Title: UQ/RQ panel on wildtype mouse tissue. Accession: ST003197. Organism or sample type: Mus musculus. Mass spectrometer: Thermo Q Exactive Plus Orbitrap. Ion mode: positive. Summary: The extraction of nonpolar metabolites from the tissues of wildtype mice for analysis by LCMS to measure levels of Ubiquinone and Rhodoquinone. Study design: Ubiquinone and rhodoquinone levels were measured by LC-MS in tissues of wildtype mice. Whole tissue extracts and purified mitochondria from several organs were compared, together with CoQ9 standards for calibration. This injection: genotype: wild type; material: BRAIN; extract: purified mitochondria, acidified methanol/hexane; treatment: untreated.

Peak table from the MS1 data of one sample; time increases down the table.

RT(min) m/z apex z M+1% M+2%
11.02 887.442 6.6e4 - - -
11.02 872.703 3.5e4 - - -
11.03 805.560 5.2e4 - - -
11.03 888.571 4.7e4 - - -
11.04 798.548 6.3e4 - - -
11.04 886.443 5.7e4 - - -
11.04 950.750 4.6e4 - - -
11.04 821.510 4.3e4 - - -
11.04 793.952 6.3e4 - - -
11.04 798.533 6.2e4 - - -
11.04 613.521 3.9e4 - - -
11.04 941.465 3.7e4 - - -
11.05 717.530 4.9e4 - - -
11.05 857.507 4.7e4 - - -
11.05 803.522 4.6e4 - - -
11.06 704.566 8.3e4 - - -
11.06 918.447 3.4e4 - - -
11.06 772.511 1.2e5 - - -
11.06 895.477 5.2e4 - - -
11.06 883.537 9.8e4 - - -
11.06 868.477 3.8e4 - - -
11.07 887.443 5.1e4 - - -
11.07 841.554 3.7e4 - - -
11.07 773.507 6.2e4 - - -
11.07 886.732 3.4e4 - - -
11.07 856.506 5.0e4 - - -
11.07 761.215 3.5e4 1 56 -
11.07 779.553 9.2e4 - - -
11.07 884.440 5.3e4 - - -
11.07 899.492 3.8e4 - - -
11.08 793.154 5.0e4 - - -
11.08 840.547 7.7e4 - - -
11.08 833.246 4.1e4 1 57 -
11.08 917.461 4.1e4 - - -
11.08 708.518 3.8e4 - - -
11.08 855.545 5.4e4 - - -
11.08 976.760 4.0e4 - - -
11.08 895.461 4.0e4 - - -
11.08 828.543 5.3e4 1 60 -
11.08 886.562 3.2e4 - - -
11.09 820.589 9.7e4 - - -
11.09 804.030 5.0e4 - - -
11.09 821.011 4.9e4 - - -
11.09 805.556 5.5e4 - - -
11.09 745.557 3.4e4 - - -
11.10 773.527 5.7e4 - - -
11.10 915.464 4.3e4 - - -
11.10 886.434 3.8e4 - - -
11.10 793.245 1.3e5 - - -
11.10 888.569 5.2e4 - - -
11.10 676.516 3.4e4 - - -
11.10 779.561 7.0e4 - - -
11.10 761.692 7.4e4 - - -
11.10 793.155 4.6e4 - - -
11.11 805.564 4.7e4 - - -
11.11 944.482 4.6e4 - - -
11.11 872.704 3.9e4 - - -
11.11 867.487 3.2e4 - - -
11.11 840.556 6.4e4 - - -
11.11 888.446 4.3e4 - - -
11.11 796.039 3.5e4 - - -
11.12 858.513 8.0e4 - - -
11.12 813.548 7.0e4 - - -
11.12 899.493 4.5e4 - - -
11.12 908.524 8.5e4 - - -
11.12 888.577 4.2e4 - - -
11.12 773.520 5.8e4 - - -
11.12 874.488 4.9e4 - - -
11.12 735.711 3.3e4 - - -
11.13 906.598 5.3e4 - - -
11.13 867.493 4.3e4 - - -
11.13 704.579 1.0e5 1 42 -
11.13 779.566 7.9e4 - - -
11.13 798.546 4.6e4 - - -
11.13 853.513 3.6e4 - - -
11.13 820.587 9.0e4 - - -
11.13 976.761 4.0e4 - - -
11.13 793.037 6.1e4 - - -
11.13 856.531 5.6e4 - - -
11.14 855.557 8.0e4 - - -
11.14 805.574 3.9e4 - - -
11.14 718.563 3.8e4 - - -
11.14 852.495 6.4e4 - - -
11.14 802.561 5.0e4 - - -
11.14 613.521 3.7e4 - - -
11.14 875.505 3.5e4 - - -
11.14 888.445 3.2e4 - - -
11.15 787.464 6.1e4 - - -
11.15 944.485 5.0e4 - - -
11.15 950.748 3.5e4 - - -
11.15 750.645 4.4e4 - - -
11.15 604.534 3.2e4 - - -
11.16 734.777 4.7e4 - - -
11.16 705.576 3.9e4 - - -
11.16 855.577 8.1e4 - - -
11.16 805.563 5.1e4 - - -
11.16 718.576 3.6e4 - - -
11.16 813.023 5.5e4 - - -
11.16 663.463 7.1e4 - - -
11.16 798.544 5.8e4 - - -
